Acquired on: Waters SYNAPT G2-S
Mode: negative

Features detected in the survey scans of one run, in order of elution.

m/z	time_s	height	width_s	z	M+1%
104.954	431	2.2e2	8	-	-
502.906	431	2.1e2	15	-	-
125.024	432	2.6e2	6	-	-
434.918	432	2.5e2	14	-	-
269.045	433	8.7e2	11	-	-
323.115	433	3.4e2	10	-	-
883.526	433	2.7e2	8	-	-
833.513	434	7.0e2	11	-	-
281.136	434	3.5e2	8	-	-
440.888	434	2.9e2	20	-	-
241.106	434	2.9e2	30	-	-
263.131	434	2.2e2	17	-	-
214.912	434	2.1e2	16	-	-
273.076	435	8.6e2	6	-	-
859.529	435	6.2e2	16	1	45
836.552	435	3.2e2	11	-	-
312.132	435	2.9e2	10	-	-
925.498	435	2.5e2	13	-	-
258.918	435	2.3e2	20	-	-
379.176	435	2.2e2	9	-	-
680.613	436	5.4e2	7	-	-
195.101	436	3.5e2	31	-	-
371.125	436	3.1e2	8	-	-
494.910	436	2.6e2	28	-	-
329.066	437	5.0e2	7	-	-
863.553	437	3.1e2	11	-	-
284.267	437	2.8e2	35	-	-
304.615	437	2.8e2	20	-	-
618.215	437	2.7e2	11	-	-
466.856	437	2.3e2	14	-	-
354.927	437	2.3e2	6	-	-
861.552	438	8.0e2	15	-	-
953.523	438	2.3e2	5	-	-
160.977	438	2.2e2	14	-	-
838.223	439	1.5e3	7	1	42
582.242	439	1.2e3	4	-	-
628.245	439	9.3e2	5	-	-
696.233	439	7.3e2	5	-	-
832.204	439	5.2e2	5	-	-
857.679	439	3.3e2	6	-	-
197.118	439	2.9e2	7	-	-
497.278	439	2.9e2	14	-	-
556.246	441	1.2e3	6	-	-
520.270	441	9.3e2	6	-	-
888.556	441	4.5e2	25	-	-
363.182	441	3.2e2	16	-	-
393.191	441	2.7e2	56	-	-
539.298	441	2.3e2	8	-	-
860.692	441	2.2e2	10	-	-
426.923	442	2.9e2	21	-	-
339.867	442	2.8e2	12	-	-
178.949	442	2.7e2	36	-	-
724.871	442	2.2e2	16	-	-
251.128	442	2.2e2	18	-	-
208.961	443	4.0e2	23	-	-
311.104	443	3.7e2	13	-	-
185.118	443	3.5e2	10	-	-
876.494	443	2.1e2	7	-	-
169.087	444	2.8e2	25	-	-
221.118	444	2.8e2	26	-	-
407.280	445	1.2e3	3	-	-
306.919	445	5.3e2	19	-	-
475.268	445	4.6e2	4	-	-
586.852	445	3.1e2	9	-	-
225.114	445	2.7e2	35	-	-
141.092	445	2.3e2	4	-	-
442.893	445	2.2e2	19	-	-
265.875	446	6.9e2	17	-	-
283.106	446	3.6e2	9	-	-
190.929	446	3.2e2	33	-	-
263.877	448	8.4e2	39	-	-
363.177	448	3.3e2	6	-	-
385.939	448	2.6e2	13	-	-
178.933	448	2.6e2	23	-	-
299.091	449	1.1e3	7	-	-
285.125	449	8.5e2	8	-	-
317.102	449	5.7e2	5	-	-
341.113	449	4.7e2	15	-	-
240.911	449	4.2e2	16	-	-
294.601	449	4.1e2	9	-	-
314.907	449	3.6e2	13	-	-
615.335	449	3.6e2	6	-	-
209.118	449	3.3e2	32	-	-
304.616	449	3.1e2	12	-	-
929.534	449	2.7e2	21	-	-
265.145	449	2.6e2	17	-	-
510.880	449	2.4e2	17	-	-
353.114	449	2.3e2	9	-	-
859.535	450	6.8e2	17	-	-
592.221	450	5.4e2	10	-	-
617.296	450	4.9e2	16	-	-
812.526	450	3.3e2	14	-	-
460.871	450	3.0e2	9	-	-
249.963	450	2.7e2	10	-	-
213.015	450	2.6e2	40	-	-
285.077	450	2.3e2	17	-	-
135.971	450	2.1e2	20	-	-
237.112	450	2.1e2	6	-	-
833.509	452	7.7e2	15	-	-
1021.521	452	2.7e2	27	-	-
534.876	452	2.4e2	29	-	-
988.539	453	5.2e2	5	-	-
592.225	453	5.2e2	29	-	-
617.289	453	4.8e2	19	-	-
223.134	453	4.6e2	16	-	-
924.496	453	3.1e2	38	1	91
496.262	453	3.0e2	7	-	-
495.262	453	3.0e2	10	-	-
326.903	453	2.4e2	9	-	-
682.254	453	2.2e2	23	-	-
856.509	454	7.5e2	41	-	-
782.511	454	2.9e2	17	-	-
522.373	454	2.8e2	7	-	-
656.886	454	2.5e2	10	-	-
726.622	454	2.1e2	15	-	-
476.277	455	8.2e2	5	-	-
289.618	455	5.7e2	13	-	-
682.191	455	4.8e2	12	-	-
750.182	455	3.6e2	6	-	-
752.184	455	3.3e2	6	-	-
909.543	455	2.8e2	13	-	-
269.128	455	2.4e2	9	-	-
782.518	455	2.3e2	14	-	-
397.221	456	1.4e3	5	-	-
494.257	456	7.4e2	13	-	-
501.321	456	4.8e2	4	-	-
512.268	456	3.5e2	5	-	-
654.601	456	3.4e2	10	-	-
480.302	456	2.7e2	4	-	-
137.024	456	2.4e2	13	-	-
528.315	456	2.3e2	14	-	-
992.485	456	2.2e2	16	-	-
680.618	457	8.1e2	66	-	-
265.877	457	4.4e2	6	-	-
582.883	457	2.8e2	16	-	-
637.273	457	2.3e2	13	-	-
596.294	457	2.2e2	7	-	-
289.121	458	8.8e2	19	-	-
281.140	458	4.8e2	11	-	-
900.497	458	3.5e2	41	-	-
341.004	459	8.0e2	5	-	-
645.317	459	5.6e2	15	-	-
910.555	459	2.3e2	13	-	-
680.230	460	1.4e3	5	-	-
545.259	460	1.1e3	9	-	-
466.241	460	9.5e2	8	-	-
492.256	460	8.8e2	7	-	-
431.227	460	8.7e2	6	-	-
169.087	460	8.2e2	5	-	-
468.272	460	6.3e2	7	-	-
237.074	460	6.0e2	8	-	-
816.652	460	5.7e2	21	-	-
377.196	460	5.1e2	37	-	-
565.233	460	4.8e2	7	-	-
125.097	460	4.0e2	10	-	-
453.210	460	4.0e2	12	-	-
459.169	460	3.1e2	21	-	-
583.109	461	4.3e2	5	-	-
522.367	461	3.9e2	18	-	-
301.123	461	2.8e2	6	-	-
760.514	461	2.7e2	27	-	-
571.286	461	2.5e2	14	-	-
820.181	463	8.0e2	7	-	-
747.498	463	4.1e2	19	-	-
317.136	463	3.2e2	12	-	-
681.627	463	2.7e2	10	-	-
815.202	464	1.3e3	9	1	32
681.235	464	5.5e2	7	-	-
589.259	464	4.8e2	14	-	-
695.201	464	4.6e2	7	-	-
615.187	464	3.8e2	7	-	-
553.208	464	3.7e2	8	-	-
548.198	464	3.6e2	7	-	-
909.552	464	3.5e2	14	-	-
809.514	464	3.2e2	32	-	-
451.269	464	2.3e2	7	-	-
491.239	465	1.5e3	7	-	-
311.621	465	1.4e3	11	-	-
1041.507	465	1.3e3	5	-	-
229.144	465	9.4e2	7	-	-
429.261	465	8.1e2	7	-	-
251.127	465	7.5e2	6	-	-
601.213	465	6.9e2	7	-	-
907.536	465	6.8e2	13	-	-
809.184	465	6.1e2	7	-	-
279.124	465	3.8e2	10	-	-
930.535	465	2.9e2	14	-	-
587.281	465	2.7e2	7	-	-
409.341	465	2.7e2	11	-	-
542.287	465	2.7e2	14	-	-
817.654	465	2.5e2	23	-	-
249.152	465	2.4e2	4	-	-
471.261	465	2.2e2	8	-	-
312.127	466	1.0e3	9	-	-
681.621	466	4.0e2	48	-	-
427.210	467	1.1e3	6	1	27
652.587	467	4.4e2	38	-	-
548.264	467	4.0e2	6	-	-
166.911	467	3.5e2	10	-	-
187.098	467	3.1e2	16	-	-
889.575	468	3.5e2	12	-	-
312.620	468	3.4e2	11	-	-
292.926	468	3.3e2	14	-	-
297.037	468	2.7e2	8	-	-
871.538	468	2.1e2	4	-	-
317.102	469	1.1e3	4	-	-
888.169	469	9.1e2	11	-	-
281.611	469	6.8e2	12	-	-
821.187	469	6.4e2	15	1	65
860.690	469	4.2e2	18	-	-
297.279	469	3.6e2	9	-	-
615.537	469	3.1e2	15	-	-
311.169	469	2.8e2	13	-	-
719.362	469	2.7e2	8	-	-
283.110	470	1.4e3	6	-	-
754.193	470	7.1e2	9	-	-
603.283	470	6.3e2	6	-	-
345.137	470	5.4e2	15	-	-
956.155	470	4.0e2	15	-	-
209.080	470	3.7e2	25	-	-
316.630	470	3.6e2	13	-	-
96.960	470	2.7e2	8	-	-
533.225	471	9.8e2	7	-	-
678.192	471	5.7e2	11	-	-
237.116	471	5.5e2	5	-	-
526.284	471	3.9e2	8	-	-
553.315	471	3.2e2	11	-	-
307.193	471	2.5e2	8	-	-
255.121	471	2.2e2	10	-	-
484.274	472	8.8e2	16	-	-
632.194	472	8.1e2	12	1	25
281.139	472	4.1e2	10	-	-
297.226	472	3.1e2	7	-	-
372.311	472	2.9e2	35	-	-
468.274	472	2.5e2	15	-	-
305.082	474	1.4e3	5	-	-
753.198	474	1.2e3	11	-	-
619.221	474	1.0e3	12	-	-
812.527	474	4.4e2	9	-	-
983.053	474	4.3e2	19	2	69
473.252	474	4.1e2	5	-	-
316.635	474	4.1e2	12	-	-
538.317	474	3.7e2	13	-	-
363.180	474	3.5e2	34	-	-
570.275	474	2.9e2	12	-	-
371.153	474	2.4e2	12	-	-
218.983	474	2.1e2	12	-	-
746.178	475	5.2e2	9	-	-
327.218	475	4.2e2	8	-	-
199.134	475	4.2e2	10	-	-
514.892	475	4.0e2	22	-	-
512.269	475	3.9e2	10	-	-
756.139	475	3.2e2	6	-	-
889.169	475	3.1e2	9	-	-
813.543	475	3.1e2	10	-	-
175.960	475	2.9e2	15	-	-
929.530	475	2.9e2	13	-	-
884.534	476	6.0e2	15	-	-
857.671	476	5.0e2	13	1	62
345.170	476	4.0e2	12	-	-
297.180	476	3.3e2	8	-	-
276.171	476	2.7e2	23	-	-
393.191	476	2.7e2	10	-	-
233.117	476	2.5e2	8	-	-
435.203	477	5.1e2	4	-	-
682.254	477	4.8e2	22	-	-
297.208	477	4.5e2	10	-	-
622.211	478	1.4e3	4	-	-
540.252	478	1.2e3	4	-	-
603.277	478	9.2e2	13	-	-
567.272	478	7.9e2	5	-	-
566.250	478	7.1e2	7	-	-
614.266	478	5.2e2	31	-	-
748.224	478	3.5e2	5	-	-
903.517	478	2.8e2	7	-	-
284.267	478	2.5e2	15	-	-
511.271	479	5.6e2	11	-	-
596.233	479	5.4e2	12	-	-
567.253	479	4.8e2	11	-	-
845.673	479	4.1e2	12	-	-
232.925	479	4.1e2	11	-	-
528.272	479	3.5e2	18	-	-
714.509	479	3.4e2	9	-	-
153.091	479	2.5e2	17	-	-
450.881	479	2.5e2	12	-	-
865.499	479	2.4e2	19	-	-
671.265	480	3.2e2	7	-	-
588.328	480	2.2e2	9	-	-
405.264	481	1.4e3	3	-	-
832.664	481	4.9e2	36	-	-
800.669	481	4.1e2	20	-	-
171.103	481	3.3e2	15	-	-
615.270	481	3.2e2	12	-	-
298.943	481	3.1e2	13	-	-
474.257	481	3.1e2	10	-	-
606.392	481	2.4e2	18	-	-
361.166	482	1.3e3	6	-	-
682.318	482	5.4e2	21	-	-
466.309	482	5.0e2	15	-	-
424.243	482	4.2e2	8	-	-
526.290	482	3.5e2	11	-	-
521.212	482	3.4e2	12	-	-
561.322	482	3.4e2	19	-	-
684.337	482	3.2e2	10	-	-
951.529	482	3.2e2	13	-	-
329.232	482	2.4e2	22	-	-
351.181	482	2.4e2	9	-	-
453.225	483	1.6e3	32	1	25
437.221	483	6.9e2	8	-	-
424.247	483	6.1e2	22	-	-
457.244	483	4.4e2	8	-	-
211.134	483	4.3e2	8	-	-
804.575	483	3.4e2	20	-	-
152.996	483	2.9e2	9	-	-
831.660	485	1.2e3	19	-	-
435.205	485	8.3e2	5	-	-
777.385	485	4.1e2	13	-	-
224.938	485	3.8e2	5	-	-
509.212	485	3.6e2	12	-	-
238.931	485	3.4e2	26	-	-
659.205	485	3.1e2	6	-	-
555.274	485	2.7e2	12	-	-
628.346	485	2.6e2	12	-	-
337.163	486	9.8e2	5	-	-
663.478	486	6.3e2	20	-	-
614.268	486	6.1e2	14	-	-
538.312	486	5.0e2	12	-	-
713.311	486	4.6e2	20	-	-
501.322	486	4.2e2	12	-	-
921.555	486	3.5e2	8	-	-
245.043	486	3.1e2	46	-	-
730.462	487	4.1e2	14	-	-
1021.521	487	3.1e2	25	-	-
638.276	487	3.0e2	6	-	-
820.174	487	2.9e2	10	-	-
135.971	487	2.4e2	18	-	-
815.505	487	2.1e2	12	-	-
342.872	488	9.0e2	15	-	-
683.326	488	4.2e2	8	-	-
569.269	488	4.1e2	29	-	-
200.881	489	6.1e2	54	-	-
955.550	489	5.6e2	4	1	47
804.502	489	4.3e2	16	-	-
1089.509	489	3.9e2	18	-	-
743.605	489	3.1e2	6	-	-
855.657	489	2.8e2	14	-	-
187.097	489	2.7e2	8	-	-
206.898	490	1.2e3	16	-	-
196.943	490	9.1e2	4	-	-
480.301	490	7.7e2	22	-	-
687.276	490	5.5e2	12	-	-
596.292	490	5.2e2	36	-	-
303.232	490	4.3e2	51	-	-
804.629	490	3.3e2	15	-	-
655.607	490	3.2e2	29	-	-
478.847	490	3.0e2	12	-	-
570.277	490	2.9e2	12	-	-
619.246	490	2.7e2	5	-	-
429.158	491	5.6e2	46	-	-
275.886	491	4.1e2	13	-	-
901.501	491	4.0e2	30	1	71
910.549	491	3.9e2	15	-	-
534.371	491	3.4e2	8	-	-
927.511	491	3.2e2	11	-	-
515.301	491	3.0e2	8	-	-
860.691	492	7.0e2	30	-	-
808.519	492	6.3e2	14	-	-
748.392	492	5.0e2	9	-	-
746.502	492	4.6e2	8	-	-
771.635	492	3.2e2	34	-	-
677.473	492	2.9e2	9	-	-
336.853	492	2.9e2	8	-	-
721.501	492	2.9e2	8	-	-
505.257	492	2.7e2	11	-	-
771.574	492	2.5e2	11	-	-
507.326	492	2.4e2	5	-	-
595.287	493	1.3e3	32	-	-
263.132	493	1.2e3	15	-	-
279.614	493	6.2e2	12	-	-
438.264	493	4.7e2	20	-	-
753.377	493	4.6e2	14	-	-
270.133	493	4.0e2	12	-	-
845.699	493	3.7e2	7	-	-
925.502	493	3.6e2	11	-	-
308.635	493	3.3e2	9	-	-
749.519	493	3.1e2	11	-	-
282.252	494	4.9e2	33	-	-
817.655	494	4.0e2	15	-	-
491.319	494	4.0e2	24	-	-
804.578	494	3.9e2	8	-	-
288.115	494	3.7e2	8	-	-
616.336	494	3.4e2	23	-	-
733.506	494	2.6e2	8	-	-
502.288	496	9.1e2	29	-	-
294.280	496	5.6e2	18	-	-
685.267	496	4.6e2	11	-	-
673.221	496	3.8e2	6	-	-
691.535	496	3.6e2	11	-	-
707.482	496	2.9e2	15	-	-
549.244	496	2.7e2	7	-	-
